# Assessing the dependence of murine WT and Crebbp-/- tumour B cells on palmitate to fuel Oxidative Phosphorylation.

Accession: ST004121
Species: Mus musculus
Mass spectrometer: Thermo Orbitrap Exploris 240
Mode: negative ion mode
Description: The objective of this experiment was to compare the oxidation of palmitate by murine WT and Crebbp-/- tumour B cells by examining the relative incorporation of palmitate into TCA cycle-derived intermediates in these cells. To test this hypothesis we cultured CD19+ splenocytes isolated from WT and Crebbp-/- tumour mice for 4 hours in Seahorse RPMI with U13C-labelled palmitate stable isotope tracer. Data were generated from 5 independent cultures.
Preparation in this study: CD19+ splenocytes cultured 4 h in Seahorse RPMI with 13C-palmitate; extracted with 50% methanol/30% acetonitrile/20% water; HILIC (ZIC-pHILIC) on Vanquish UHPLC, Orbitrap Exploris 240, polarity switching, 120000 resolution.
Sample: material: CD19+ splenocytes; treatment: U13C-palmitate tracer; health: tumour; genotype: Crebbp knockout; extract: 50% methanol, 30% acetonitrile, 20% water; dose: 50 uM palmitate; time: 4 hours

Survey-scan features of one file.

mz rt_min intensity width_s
186.104 0.09 7.8e5 4
80.965 0.17 1.3e6 7
157.123 0.23 8.5e5 21
81.046 0.28 2.0e6 17
166.054 0.29 7.3e6 14
135.093 0.29 1.6e6 7
80.965 0.32 1.4e6 7
186.104 0.32 8.7e5 4
163.062 0.34 1.5e6 5
81.046 0.39 1.9e6 5
163.062 0.42 1.5e6 8
80.965 0.45 1.7e6 15
157.123 0.51 8.6e5 9
163.062 0.53 1.4e6 7
135.093 0.57 1.7e6 16
166.054 0.59 7.6e6 16
186.104 0.59 8.3e5 16
94.981 0.61 9.6e5 8
81.046 0.64 1.9e6 9
186.104 0.64 8.1e5 5
80.965 0.67 1.5e6 13
94.981 0.68 9.0e5 5
135.093 0.75 1.6e6 22
81.046 0.78 2.0e6 20
94.981 0.81 9.8e5 7
163.062 0.84 1.5e6 17
186.104 0.86 8.5e5 20
94.981 0.89 9.6e5 27
166.054 0.90 7.9e6 14
169.098 0.93 7.6e5 61
166.054 0.98 7.9e6 5
135.093 1.01 1.6e6 7
166.054 1.08 8.0e6 7
186.104 1.17 8.7e5 38
885.550 1.18 1.1e7 7
834.529 1.18 6.8e6 7
747.518 1.18 3.3e6 17
81.046 1.18 2.1e6 12
810.530 1.18 1.8e6 8
135.093 1.18 1.8e6 15
838.561 1.18 1.2e6 7
773.534 1.18 1.0e6 16
465.304 1.18 9.1e5 7
763.572 1.18 7.9e5 7
883.534 1.20 3.0e6 8
786.529 1.20 2.4e6 8
857.519 1.20 2.2e6 8
806.498 1.20 1.1e6 7
760.514 1.20 9.2e5 7
873.572 1.20 7.5e5 7
772.529 1.23 7.5e5 18
762.508 1.24 2.0e6 17
311.169 1.24 1.6e6 13
655.422 1.24 1.5e6 11
325.184 1.24 1.3e6 13
790.541 1.24 1.3e6 23
788.524 1.24 1.3e6 17
764.525 1.24 1.2e6 17
749.532 1.24 7.5e5 21
298.943 1.26 2.3e6 6
80.965 1.26 1.6e6 9
774.544 1.26 9.5e5 20
265.148 1.28 2.8e6 10
766.540 1.28 1.9e6 22
270.283 1.28 9.5e5 9
271.287 1.29 7.5e6 9
697.291 1.29 5.4e6 12
738.508 1.29 1.3e6 18
866.555 1.29 8.3e5 17
98.025 1.29 7.5e5 31
818.556 1.31 3.4e6 20
746.513 1.31 2.8e6 22
842.555 1.31 2.4e6 17
748.528 1.31 1.6e6 22
750.545 1.31 1.2e6 22
251.096 1.31 1.1e6 7
281.249 1.31 9.7e5 17
722.513 1.31 8.2e5 22
80.965 1.32 1.5e6 6
868.571 1.32 1.2e6 20
199.170 1.32 8.9e5 10
844.571 1.34 1.9e6 19
792.539 1.34 1.7e6 19
767.544 1.34 9.7e5 23
241.217 1.34 7.6e5 18
283.264 1.35 1.7e8 17
820.571 1.35 4.1e6 20
311.296 1.35 1.7e6 17
255.241 1.35 1.7e6 8
846.587 1.35 1.5e6 20
870.587 1.35 1.1e6 20
375.311 1.35 8.3e5 16
202.079 1.37 4.5e6 18
819.559 1.37 1.8e6 20
329.270 1.37 1.5e6 15
269.249 1.37 1.3e6 18
239.060 1.37 8.4e5 9
357.301 1.38 1.5e6 17
687.578 1.38 9.1e5 10
763.560 1.38 8.3e5 16
685.543 1.38 7.8e5 14
255.233 1.40 2.7e8 16
821.575 1.40 2.1e6 20
393.278 1.40 1.8e6 12
283.254 1.40 1.4e6 16
413.197 1.40 1.2e6 13
806.592 1.40 9.7e5 20
742.540 1.40 7.8e5 21
847.591 1.40 7.5e5 20
227.202 1.41 4.2e6 16
163.062 1.41 2.0e6 34
157.123 1.41 1.6e6 24
283.256 1.41 1.5e6 10
723.595 1.41 1.0e6 13
713.574 1.41 1.0e6 14
695.564 1.43 1.8e6 15
347.280 1.43 1.4e6 16
667.532 1.43 1.2e6 13
205.160 1.43 9.3e5 16
94.981 1.43 8.7e5 5
255.221 1.43 8.3e5 14
165.041 1.44 1.2e6 5
81.046 1.46 2.4e6 20
255.242 1.46 1.4e6 9
283.256 1.46 1.0e6 8
584.357 1.49 5.0e6 11
556.326 1.51 8.6e6 9
94.981 1.51 8.7e5 5
171.103 1.55 8.5e5 5
237.124 1.57 2.4e6 9
183.082 1.60 8.6e7 6
182.076 1.60 3.3e6 5
310.130 1.60 1.3e6 6
139.093 1.60 1.2e6 5
80.965 1.61 2.2e6 37
169.098 1.64 1.9e6 16
163.062 1.70 1.4e6 9
166.054 1.72 9.7e6 14
170.997 1.77 7.7e5 20
75.009 1.78 1.3e6 3
94.981 1.78 1.2e6 17
377.142 1.80 7.7e5 40
94.981 1.84 1.2e6 24
75.009 1.87 3.9e7 5
163.062 1.87 1.4e6 5
75.009 1.92 4.8e7 4
163.062 1.97 1.6e6 6
75.009 1.98 5.4e7 5
75.009 2.00 5.5e7 4
75.009 2.01 5.4e7 4
163.062 2.03 1.7e6 7
75.009 2.06 5.7e7 4
75.009 2.09 5.7e7 9
135.093 2.09 1.8e6 13
186.104 2.09 9.0e5 7
157.123 2.15 9.5e5 21
75.009 2.17 5.3e7 4
75.009 2.20 5.4e7 6
81.046 2.20 2.5e6 11
75.009 2.23 4.9e7 4
98.949 2.26 1.0e6 7
75.009 2.27 4.5e7 8
157.123 2.31 1.6e6 7
81.046 2.32 4.5e6 7
135.093 2.32 3.6e6 14
135.093 2.40 4.6e6 5
157.123 2.40 2.4e6 6
176.010 2.40 9.2e5 10
149.108 2.41 1.6e6 25
75.009 2.43 2.8e7 8
163.062 2.43 1.7e6 11
94.981 2.43 1.4e6 22
81.046 2.44 6.4e6 17
186.104 2.44 2.0e6 18
200.119 2.49 1.4e6 18
237.124 2.49 1.1e6 11
163.062 2.51 1.7e6 10
186.104 2.54 2.4e6 6
763.561 2.55 8.5e5 11
166.054 2.57 1.1e7 65
381.203 2.57 9.0e5 19
237.124 2.58 5.1e6 5
584.357 2.60 7.8e6 5
186.104 2.60 2.6e6 5
200.119 2.60 1.6e6 7
238.108 2.60 1.1e6 21
129.019 2.60 9.0e5 15
556.326 2.61 1.2e7 4
171.066 2.61 2.7e6 4
115.076 2.61 1.9e6 4
110.025 2.61 1.5e6 4
480.310 2.61 1.3e6 4
157.051 2.61 1.2e6 3
409.236 2.61 9.6e5 4
452.278 2.61 9.4e5 4
157.087 2.61 7.8e5 4
183.082 2.63 4.3e8 3
182.076 2.63 1.7e7 4
121.030 2.63 7.0e6 4
139.093 2.63 5.4e6 3
202.079 2.63 5.1e6 4
184.080 2.63 1.5e6 3
101.061 2.63 1.5e6 4
448.364 2.63 9.2e5 4
482.254 2.64 3.7e6 6
80.965 2.64 1.5e6 33
468.239 2.64 8.8e5 6
157.123 2.84 9.0e5 7
87.009 2.86 1.2e6 6
163.062 2.88 1.5e6 7
94.981 2.88 1.4e6 14
87.009 2.91 1.4e6 6
180.058 2.92 7.5e5 5
135.093 2.94 1.7e6 14
157.123 2.94 9.3e5 7
163.062 2.98 1.4e6 6
178.051 2.98 1.2e6 9
180.058 2.98 9.9e5 6
166.054 3.00 8.4e6 8
94.981 3.00 1.5e6 9
218.103 3.00 8.4e5 10
166.054 3.08 8.3e6 6
157.123 3.08 8.5e5 5
94.981 3.11 1.5e6 5
135.093 3.16 1.7e6 7
81.046 3.19 2.0e6 16
186.104 3.20 8.7e5 9
166.018 3.22 1.7e6 11
168.025 3.22 7.6e5 8
94.981 3.26 1.6e6 10
157.123 3.26 9.0e5 23
80.965 3.28 1.3e6 9
166.054 3.31 8.3e6 15
81.046 3.31 2.0e6 12
163.062 3.31 1.5e6 18
135.093 3.34 1.7e6 14
186.104 3.36 8.6e5 8
163.062 3.40 1.5e6 8
166.054 3.45 8.2e6 6
89.024 3.45 2.3e6 7
94.981 3.45 1.8e6 10
80.965 3.48 1.4e6 10
135.093 3.50 1.7e6 20
163.062 3.50 1.5e6 12
186.104 3.53 7.8e5 5
89.024 3.56 3.6e6 8
186.104 3.59 8.2e5 4
81.046 3.60 2.0e6 14
166.054 3.62 8.2e6 11
94.981 3.64 2.1e6 12
157.123 3.67 9.1e5 10
164.072 3.67 8.1e5 11
94.981 3.70 2.0e6 11
80.965 3.70 1.4e6 82
81.046 3.73 2.0e6 7
273.076 3.84 9.6e5 11
135.093 3.85 1.7e6 11
94.981 4.02 2.2e6 21
157.123 4.04 8.9e5 82
163.062 4.06 1.5e6 18
128.035 4.06 7.5e5 10
237.091 4.10 8.8e6 14
448.179 4.10 1.2e6 15
186.104 4.10 8.6e5 47
135.093 4.12 1.7e6 10
411.057 4.12 8.4e5 15
94.981 4.15 2.2e6 4
81.046 4.15 2.1e6 31
128.035 4.21 2.5e6 8
135.093 4.27 1.7e6 6
128.035 4.29 2.9e6 9
94.981 4.29 2.3e6 6
163.062 4.32 1.4e6 5
130.087 4.32 9.9e5 11
166.054 4.33 8.1e6 19
194.906 4.33 9.2e5 4
135.093 4.37 1.6e6 6
163.062 4.37 1.5e6 9
94.981 4.47 2.4e6 12
135.093 4.50 1.7e6 7
163.062 4.55 1.4e6 5
166.054 4.58 8.0e6 14
94.981 4.58 2.4e6 6
169.098 4.60 7.8e5 45
135.093 4.61 1.7e6 8
94.981 4.67 2.4e6 7
169.098 4.67 7.9e5 13
163.062 4.69 1.5e6 8
81.046 4.71 2.0e6 21
186.104 4.71 8.3e5 15
130.087 4.74 8.9e5 13
166.054 4.77 8.3e6 13
166.054 4.91 8.4e6 7
163.062 4.92 1.4e6 17
94.981 4.94 2.5e6 16
135.093 4.99 1.5e6 7
166.054 5.03 8.6e6 7
194.906 5.03 1.5e6 4
94.981 5.08 2.5e6 7
166.054 5.13 8.6e6 6
135.093 5.13 1.4e6 6
186.104 5.13 7.4e5 94
163.062 5.14 1.4e6 6
157.123 5.20 7.6e5 80
203.082 5.22 8.1e5 13
81.046 5.27 1.8e6 34
135.093 5.30 1.3e6 5
94.981 5.33 2.5e6 7
166.054 5.37 8.8e6 13
135.093 5.39 1.3e6 36
166.054 5.42 9.0e6 41
94.981 5.44 2.6e6 9
163.062 5.51 1.4e6 25
94.981 5.58 2.7e6 13
94.981 5.65 2.5e6 7
124.122 5.73 2.6e6 5
233.078 5.73 1.1e6 10
296.074 5.73 8.4e5 11
81.046 5.75 1.6e6 16
94.981 5.78 2.7e6 8
163.062 5.81 1.4e6 16
377.142 5.83 9.0e5 213
172.958 5.83 8.0e5 83
124.122 5.84 3.5e6 8
170.997 5.86 1.2e6 83
80.917 5.93 9.6e5 6
78.919 5.93 8.6e5 6
94.981 5.98 2.5e6 4
114.056 5.98 1.1e6 5
135.093 5.98 1.0e6 7
80.917 5.98 9.9e5 7
114.056 6.06 2.3e6 5
80.965 6.06 1.5e6 107
94.981 6.09 2.6e6 7
166.054 6.12 8.4e6 4
163.062 6.12 1.4e6 15
94.981 6.13 2.6e6 31
226.996 6.18 1.0e6 5
208.935 6.18 9.6e5 4
246.057 6.20 1.0e6 4
163.062 6.26 1.3e6 32
246.057 6.27 3.9e6 6
226.996 6.27 2.2e6 15
96.970 6.29 4.3e6 6
197.808 6.30 2.3e7 4
195.811 6.30 1.8e7 4
199.805 6.30 1.1e7 4
201.802 6.30 2.4e6 7
194.906 6.30 9.9e5 4
170.997 6.30 9.5e5 22
96.970 6.37 6.9e6 4
208.935 6.37 4.8e6 13
197.808 6.37 3.3e6 4
195.811 6.37 2.5e6 4
210.932 6.37 2.0e6 12
199.805 6.37 1.7e6 4
286.912 6.37 1.3e6 11
98.967 6.40 3.0e6 8
330.919 6.40 1.8e6 14
312.908 6.40 1.5e6 14
215.033 6.40 8.0e5 11
135.030 6.41 1.2e6 10
92.928 6.41 1.0e6 8
169.098 6.41 1.0e6 18
180.067 6.41 7.6e5 12
246.057 6.43 8.2e6 28
96.970 6.44 9.3e6 4
94.925 6.44 7.8e5 18
196.065 6.46 1.4e6 15
287.052 6.52 3.0e6 6
196.075 6.52 1.2e6 9
96.970 6.54 1.1e7 6
96.970 6.63 1.4e7 14
98.967 6.63 5.4e6 5
112.986 6.63 1.1e6 9
211.001 6.64 8.3e5 9
98.967 6.67 5.7e6 7
166.054 6.69 2.3e6 4
112.986 6.69 1.4e6 8
196.065 6.71 1.2e6 15
87.009 6.71 8.5e5 27
330.919 6.72 1.9e6 6
312.908 6.72 1.5e6 5
332.916 6.72 8.4e5 6
208.935 6.74 4.7e6 5
197.808 6.74 3.5e6 4
195.811 6.74 2.7e6 4
210.932 6.74 2.0e6 6
199.805 6.74 1.8e6 4
286.912 6.74 1.4e6 6
89.024 6.74 7.5e5 91
226.996 6.78 3.1e6 11
217.048 6.80 6.8e6 9
163.062 6.80 1.3e6 5
80.965 6.83 1.6e6 26
166.054 6.86 7.1e6 10
181.072 6.86 2.7e6 7
163.062 6.92 1.3e6 8
166.054 6.95 8.2e6 6
94.981 6.95 2.7e6 18
